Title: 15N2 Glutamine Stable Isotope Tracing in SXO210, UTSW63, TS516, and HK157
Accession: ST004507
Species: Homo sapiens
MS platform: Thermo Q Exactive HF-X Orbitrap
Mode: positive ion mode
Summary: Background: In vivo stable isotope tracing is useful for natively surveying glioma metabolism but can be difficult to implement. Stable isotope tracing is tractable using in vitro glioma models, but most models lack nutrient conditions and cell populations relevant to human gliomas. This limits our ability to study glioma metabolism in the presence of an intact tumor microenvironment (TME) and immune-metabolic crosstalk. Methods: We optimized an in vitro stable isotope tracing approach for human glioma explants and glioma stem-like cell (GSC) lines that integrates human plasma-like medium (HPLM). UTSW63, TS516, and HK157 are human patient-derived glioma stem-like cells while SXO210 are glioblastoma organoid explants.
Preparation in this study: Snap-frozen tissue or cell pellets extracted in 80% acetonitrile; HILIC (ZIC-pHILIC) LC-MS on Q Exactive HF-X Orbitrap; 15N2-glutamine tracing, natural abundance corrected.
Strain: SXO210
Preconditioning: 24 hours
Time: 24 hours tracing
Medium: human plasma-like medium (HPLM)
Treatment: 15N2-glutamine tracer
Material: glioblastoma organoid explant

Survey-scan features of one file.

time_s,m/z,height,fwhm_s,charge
264,152.116,3.2e4,8,-
265,134.088,3.3e5,10,-
265,160.113,2.6e5,10,-
265,134.113,1.4e5,8,-
265,511.321,1.1e5,23,-
265,235.912,6.6e4,41,-
265,241.704,6.3e4,27,-
265,194.084,5.6e4,50,-
265,196.117,5.6e4,27,-
265,127.050,4.8e4,9,-
265,213.093,4.3e4,7,-
265,212.152,4.1e4,23,-
265,246.996,3.5e4,16,-
265,529.412,3.0e4,10,-
267,131.081,1.1e5,17,-
267,134.129,1.0e5,12,-
267,332.169,7.5e4,10,-
267,271.273,4.8e4,24,-
267,195.087,3.8e4,13,-
267,433.329,3.1e4,8,-
268,182.117,2.0e5,13,-
268,400.243,7.0e4,24,-
268,179.063,6.2e4,36,-
268,389.229,5.5e4,54,-
268,167.081,4.2e4,22,-
268,158.081,3.5e4,6,-
269,116.107,3.2e5,14,-
269,212.100,9.9e4,38,-
269,166.086,8.9e4,17,-
269,244.153,8.1e4,15,-
269,704.512,7.6e4,15,-
269,339.176,6.9e4,6,-
269,214.098,6.1e4,8,-
269,236.072,6.0e4,10,-
269,556.439,5.3e4,23,-
269,237.195,5.1e4,35,-
269,152.948,4.8e4,8,-
269,513.943,4.4e4,24,-
269,149.059,4.1e4,26,-
269,394.351,4.0e4,57,-
269,320.872,3.9e4,22,-
269,434.036,3.5e4,19,-
269,119.085,3.4e4,14,-
269,228.122,3.4e4,8,-
269,186.112,3.3e4,20,-
269,98.918,3.1e4,21,-
269,122.096,3.1e4,7,-
270,304.898,7.3e4,19,-
270,138.055,6.3e4,12,-
270,175.089,6.2e4,17,-
270,231.123,6.0e4,24,-
270,274.127,4.9e4,10,-
270,782.565,4.7e4,14,-
270,405.198,4.3e4,19,-
270,82.945,4.3e4,12,-
270,542.424,4.1e4,8,-
270,260.906,3.5e4,19,-
270,128.081,3.1e4,12,-
271,134.114,5.2e5,10,-
271,134.130,1.4e5,9,-
271,134.127,1.1e5,13,-
271,134.106,8.4e4,13,-
271,134.111,8.0e4,10,-
271,135.114,7.9e4,12,-
271,276.983,7.2e4,10,-
271,216.159,6.3e4,13,-
271,314.145,6.2e4,12,-
271,291.252,4.0e4,12,-
271,136.091,3.9e4,7,-
271,118.093,3.5e4,36,-
271,136.032,3.1e4,5,-
272,225.238,1.8e5,15,-
272,134.122,1.4e5,14,-
272,233.914,7.8e4,27,-
272,269.100,6.6e4,14,-
272,391.282,6.1e4,20,-
272,256.174,4.9e4,24,-
272,242.174,4.8e4,7,-
272,145.985,4.6e4,17,-
272,698.253,4.3e4,15,-
272,448.115,4.0e4,24,-
272,534.873,3.4e4,15,-
272,140.069,3.1e4,14,-
274,356.068,3.8e4,7,-
274,646.470,3.7e4,9,-
275,134.089,1.1e5,17,-
275,148.042,7.7e4,8,-
275,382.315,6.7e4,21,-
275,154.044,6.6e4,14,-
275,226.143,6.3e4,34,-
275,305.302,5.2e4,16,-
275,379.304,3.4e4,12,-
276,311.158,2.1e5,17,-
276,426.340,8.1e4,22,-
276,235.622,7.1e4,15,-
276,318.190,6.6e4,20,-
276,100.039,5.8e4,9,-
276,772.270,4.2e4,13,-
276,168.068,4.0e4,7,-
276,77.853,3.8e4,21,-
277,130.159,7.8e5,49,-
277,270.154,3.0e5,12,-
277,253.127,2.8e5,10,-
277,164.128,2.3e5,14,-
277,85.028,1.4e5,9,-
277,275.109,7.2e4,14,-
277,297.159,6.7e4,43,-
277,252.048,5.9e4,8,-
277,424.361,5.8e4,21,-
277,121.064,5.4e4,51,-
277,468.388,4.7e4,15,-
277,292.034,3.4e4,19,-
278,313.142,1.6e5,121,-
278,207.153,6.3e4,28,-
278,518.899,5.1e4,24,-
279,173.081,4.1e4,9,-
279,476.304,3.9e4,9,-
281,180.101,2.8e5,10,-
281,136.087,8.1e4,9,-
281,271.165,5.5e4,15,-
281,110.060,5.4e4,9,-
281,542.423,5.0e4,9,-
281,512.413,5.0e4,30,-
281,200.164,4.0e4,20,-
281,143.117,3.3e4,12,-
281,172.096,3.1e4,14,-
282,188.127,3.4e5,9,-
282,227.123,2.5e5,10,-
282,225.238,1.6e5,19,-
282,115.063,1.4e5,9,-
282,136.048,1.0e5,10,-
282,249.123,7.7e4,15,-
282,202.143,4.1e4,13,-
282,238.128,4.0e4,12,-
282,146.071,3.8e4,7,-
282,748.539,3.5e4,16,-
282,212.085,3.4e4,24,-
282,119.084,3.3e4,12,-
283,124.112,1.1e5,9,-
283,115.086,9.4e4,6,-
283,226.083,8.6e4,9,-
283,107.085,7.9e4,16,-
283,152.022,5.9e4,12,-
283,192.122,3.8e4,20,-
283,152.107,3.7e4,8,-
283,234.133,3.7e4,9,-
283,432.279,3.6e4,17,-
284,210.109,3.2e5,9,-
284,469.232,2.4e5,24,1
284,325.152,1.2e5,15,-
284,210.073,8.9e4,8,-
284,360.200,6.5e4,12,-
284,153.090,6.4e4,13,-
284,146.117,4.1e4,10,-
284,189.113,3.8e4,16,-
284,229.117,3.6e4,17,-
284,198.184,3.3e4,10,-
284,190.071,3.2e4,10,-
285,170.117,6.9e5,10,1
285,188.091,4.4e5,9,-
285,235.120,2.3e5,22,-
285,114.068,2.0e5,10,-
285,142.122,2.0e5,10,-
285,145.133,1.1e5,12,-
285,210.133,1.1e5,9,-
285,125.096,6.3e4,12,-
285,114.055,5.4e4,10,-
285,127.086,4.4e4,12,-
285,135.080,4.1e4,16,-
285,117.065,3.7e4,20,-
285,200.127,3.3e4,27,-
285,280.096,3.1e4,8,-
286,104.070,7.8e5,15,-
286,155.154,1.4e5,10,-
286,212.102,1.1e5,10,-
286,184.205,7.3e4,15,-
286,141.065,4.8e4,28,-
286,405.198,4.1e4,20,-
286,384.220,3.1e4,10,-
288,144.982,8.4e5,8,-
288,212.098,1.8e5,13,-
288,116.070,1.2e5,15,-
288,338.882,6.3e4,40,-
288,229.198,4.3e4,26,-
288,96.081,3.0e4,9,-
289,250.145,1.4e5,12,-
289,93.045,9.6e4,9,-
289,94.065,8.1e4,17,-
289,126.066,4.7e4,54,-
289,302.231,3.9e4,8,-
289,420.316,3.8e4,8,-
289,239.138,3.2e4,13,-
290,380.172,4.4e4,9,-
291,332.169,6.6e4,14,-
291,222.083,5.5e4,17,-
291,169.097,3.6e4,17,-
292,138.055,4.2e4,10,-
292,127.073,3.1e4,12,-
292,145.985,3.0e4,15,-
293,140.143,1.0e5,23,-
293,641.291,6.5e4,10,-
293,297.099,3.6e4,10,-
295,620.361,1.8e5,10,1
295,625.316,1.1e5,9,-
295,226.191,5.6e4,30,-
295,465.142,5.2e4,42,-
295,134.071,4.9e4,21,-
295,161.164,3.9e4,21,-
295,208.117,3.5e4,12,-
296,157.169,1.2e5,9,-
296,126.127,5.6e4,13,-
296,281.050,4.4e4,7,-
296,154.086,4.0e4,12,-
296,168.068,3.8e4,10,-
297,121.072,7.3e4,10,-
297,313.112,3.7e4,10,-
298,102.066,9.1e4,10,-
298,351.098,3.4e4,7,-
299,186.123,7.5e5,50,-
299,276.179,4.2e5,10,1
299,174.185,5.3e4,20,-
300,146.117,3.3e5,9,-
300,159.112,8.6e4,20,-
300,391.282,4.9e4,9,-
300,432.277,3.4e4,8,-
302,98.060,5.9e4,35,-
302,127.086,4.3e4,44,-
303,212.101,1.1e5,26,-
303,194.153,9.0e4,16,-
303,77.865,3.1e4,19,-
304,152.047,2.5e5,33,-
304,172.115,2.1e5,44,-
304,162.075,2.1e5,10,-
304,125.107,1.8e5,87,-
304,209.040,1.6e5,6,-
304,124.039,1.2e5,9,-
304,264.195,1.1e5,9,-
304,235.080,9.5e4,16,-
304,192.138,9.0e4,26,-
304,231.133,8.9e4,19,-
304,136.087,8.9e4,13,-
304,322.909,5.8e4,13,-
304,221.149,5.4e4,15,-
304,157.097,4.8e4,42,-
304,119.035,4.8e4,9,-
304,300.201,4.1e4,22,-
304,186.034,3.5e4,8,-
305,200.053,2.9e5,9,-
305,225.239,2.3e5,15,-
305,176.999,2.1e5,9,-
305,196.983,2.1e5,9,-
305,606.346,1.1e5,6,-
305,311.039,9.8e4,8,-
305,307.150,7.1e4,7,-
305,704.513,7.0e4,10,-
305,344.226,6.6e4,12,-
305,110.035,6.3e4,9,-
305,212.152,5.6e4,51,-
305,167.081,5.3e4,17,-
305,144.174,4.9e4,15,-
305,188.164,4.9e4,27,-
305,185.091,4.7e4,5,-
305,225.195,4.6e4,28,-
305,216.195,4.5e4,35,-
305,260.905,4.2e4,23,-
305,386.152,4.1e4,38,-
305,121.101,3.5e4,20,-
306,295.065,5.2e5,7,-
306,181.009,2.3e5,9,-
306,136.021,1.9e5,70,-
306,262.110,1.1e5,63,-
306,202.991,9.6e4,10,-
306,231.022,9.6e4,30,-
306,130.132,9.0e4,12,-
306,115.094,7.5e4,9,-
306,228.231,6.9e4,21,-
306,218.965,6.3e4,12,-
306,236.072,6.0e4,33,-
306,178.071,5.7e4,8,-
306,194.081,5.7e4,19,-
306,182.103,5.0e4,10,-
306,130.153,4.8e4,13,-
306,300.470,4.7e4,8,-
306,153.064,4.5e4,8,-
306,85.076,4.2e4,9,-
306,142.086,4.1e4,12,-
306,265.175,3.6e4,5,-
306,84.057,3.3e4,9,-
307,138.042,4.0e5,12,-
307,85.028,1.1e5,7,-
307,240.108,1.0e5,8,-
307,104.016,1.0e5,22,-
307,297.081,9.8e4,15,-
307,505.220,6.8e4,15,-
307,131.165,6.6e4,14,-
307,156.101,5.9e4,22,-
307,223.080,4.7e4,17,-
309,178.122,5.6e5,17,-
309,231.083,2.9e5,9,-
309,130.162,2.2e5,9,-
309,213.122,2.2e5,50,-
309,176.004,1.7e5,10,-
309,225.236,1.6e5,16,-
309,96.063,1.6e5,29,-
309,226.128,1.5e5,9,-
309,90.055,1.4e5,54,-
309,117.102,1.3e5,14,-
309,160.024,1.0e5,8,-
309,213.159,1.0e5,10,-
309,170.096,8.8e4,10,-
309,129.066,8.2e4,14,-
309,130.155,7.1e4,10,-
309,245.112,6.4e4,13,-
309,448.116,6.3e4,27,-
309,257.148,5.9e4,9,-
309,203.183,5.5e4,16,-
309,131.156,5.3e4,13,-
309,212.037,5.2e4,61,-
309,282.132,5.0e4,10,-
309,426.341,4.9e4,15,-
309,77.855,4.6e4,8,-
310,209.101,3.6e5,9,-
310,137.049,3.3e5,9,-
310,162.112,1.2e5,12,-
310,244.190,1.0e5,29,-
310,403.179,8.2e4,24,-
310,172.132,7.0e4,27,-
310,102.034,6.6e4,33,-
310,194.119,4.8e4,14,-
310,388.252,4.1e4,33,-
310,115.050,3.2e4,14,-
311,97.039,1.3e5,23,-
311,118.083,1.1e5,6,-
311,247.057,8.8e4,8,-
311,144.065,6.3e4,16,-
311,434.037,5.6e4,19,-
311,335.277,3.4e4,9,-
312,200.164,5.5e4,29,-
312,698.252,5.0e4,27,-
312,225.042,4.0e4,27,-
313,241.154,1.2e5,9,-
313,202.107,5.1e4,13,-
313,168.067,3.8e4,19,-
313,212.032,3.6e4,13,-
313,150.146,3.6e4,26,-
313,356.069,3.4e4,13,-
314,250.179,1.5e5,10,-
314,206.066,7.0e4,13,-
314,229.154,5.8e4,7,-
314,453.237,3.1e4,7,-
314,158.117,3.1e4,12,-
315,465.142,5.0e4,29,-
315,114.055,4.0e4,28,-
315,118.093,3.9e4,8,-
315,194.084,3.2e4,9,-
317,115.086,3.9e4,21,-
317,83.074,3.4e4,28,-
318,206.128,8.6e4,17,-
318,320.873,5.4e4,12,-
318,141.066,4.3e4,22,-
318,200.967,4.2e4,15,-
318,251.183,4.0e4,8,-
318,244.117,3.7e4,12,-
318,85.076,3.7e4,19,-
318,152.070,3.6e4,19,-
319,178.122,6.5e5,17,1
319,182.190,1.2e5,10,-
319,290.268,6.0e4,15,-
319,212.153,5.3e4,22,-
319,231.123,3.8e4,13,-
320,222.148,1.4e5,13,-
320,365.206,5.2e4,27,-
320,514.393,4.4e4,21,-
320,246.133,4.1e4,6,-
320,86.071,3.6e4,9,-
321,212.097,1.0e5,7,-
321,138.055,5.1e4,12,-
321,213.195,4.4e4,13,-
321,214.179,3.7e4,17,-
322,114.091,7.5e5,128,-
322,300.276,2.5e5,29,-
322,199.658,2.0e5,22,2
322,144.101,8.5e4,15,-
322,236.163,6.6e4,17,-
322,169.097,3.9e4,14,-
322,150.127,3.7e4,21,-
322,415.209,3.2e4,6,-
324,157.133,4.9e4,114,-
324,212.038,4.8e4,17,-
324,272.149,4.0e4,19,-
324,240.195,4.0e4,7,-
324,171.153,3.7e4,17,-
324,518.899,3.2e4,13,-
324,284.221,3.1e4,19,-
325,229.117,3.5e4,21,-
325,599.546,3.4e4,14,-
325,396.841,3.2e4,13,-
325,133.105,3.1e4,13,-
326,199.156,7.1e5,30,1
326,164.108,1.1e5,9,-
